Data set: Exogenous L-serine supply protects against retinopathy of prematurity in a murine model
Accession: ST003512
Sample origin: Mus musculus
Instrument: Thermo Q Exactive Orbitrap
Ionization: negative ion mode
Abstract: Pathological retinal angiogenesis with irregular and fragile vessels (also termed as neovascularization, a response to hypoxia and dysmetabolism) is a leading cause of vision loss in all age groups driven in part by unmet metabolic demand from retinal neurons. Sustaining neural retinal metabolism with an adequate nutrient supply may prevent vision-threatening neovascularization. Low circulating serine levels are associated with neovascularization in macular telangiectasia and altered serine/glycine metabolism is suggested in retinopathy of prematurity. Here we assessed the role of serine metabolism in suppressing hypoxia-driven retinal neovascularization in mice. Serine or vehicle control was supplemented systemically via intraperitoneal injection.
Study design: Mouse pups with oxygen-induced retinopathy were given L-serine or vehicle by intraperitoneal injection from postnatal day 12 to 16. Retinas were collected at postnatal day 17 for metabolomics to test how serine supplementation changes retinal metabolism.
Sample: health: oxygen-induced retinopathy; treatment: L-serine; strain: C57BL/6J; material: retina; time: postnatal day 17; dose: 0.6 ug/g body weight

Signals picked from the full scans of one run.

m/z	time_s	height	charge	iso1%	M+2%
207.0873	74	3.4e4	-	-	-
95.0602	74	3.3e4	-	-	-
185.0566	74	2.5e4	-	-	-
148.0864	74	1.7e4	-	-	-
196.9705	74	1.7e4	-	-	-
188.0643	74	1.7e4	-	-	-
239.0673	74	1.6e4	-	-	-
305.1256	74	1.5e4	-	-	-
233.1031	74	1.3e4	-	-	-
175.0803	74	1.2e4	-	-	-
164.0562	75	5.1e4	-	-	-
186.0658	75	2.4e4	-	-	-
190.0800	75	2.2e4	-	-	-
184.0694	75	1.5e4	-	-	-
193.1080	75	1.3e4	-	-	-
906.1374	75	1.3e4	-	-	-
155.0446	77	1.3e4	-	-	-
85.0030	77	1.2e4	-	-	-
194.0556	78	1.3e4	-	-	-
107.0552	81	4.1e4	-	-	-
84.7173	81	2.3e4	-	-	-
280.1306	81	1.3e4	-	-	-
135.9435	81	1.3e4	-	-	-
159.0490	81	1.2e4	-	-	-
135.0549	82	9.7e4	-	-	-
150.0487	82	1.9e4	-	-	-
192.0512	82	1.3e4	-	-	-
242.1145	82	1.2e4	-	-	-
107.0151	83	4.1e4	-	-	-
192.0763	83	2.5e4	-	-	-
196.9705	83	1.4e4	-	-	-
263.1038	83	1.4e4	-	-	-
69.9190	83	1.4e4	-	-	-
186.0849	83	1.2e4	-	-	-
238.1085	83	1.2e4	-	-	-
100.9843	83	1.2e4	-	-	-
258.0984	86	1.6e4	-	-	-
103.0288	86	1.5e4	-	-	-
180.0399	86	1.5e4	-	-	-
271.0936	86	1.4e4	-	-	-
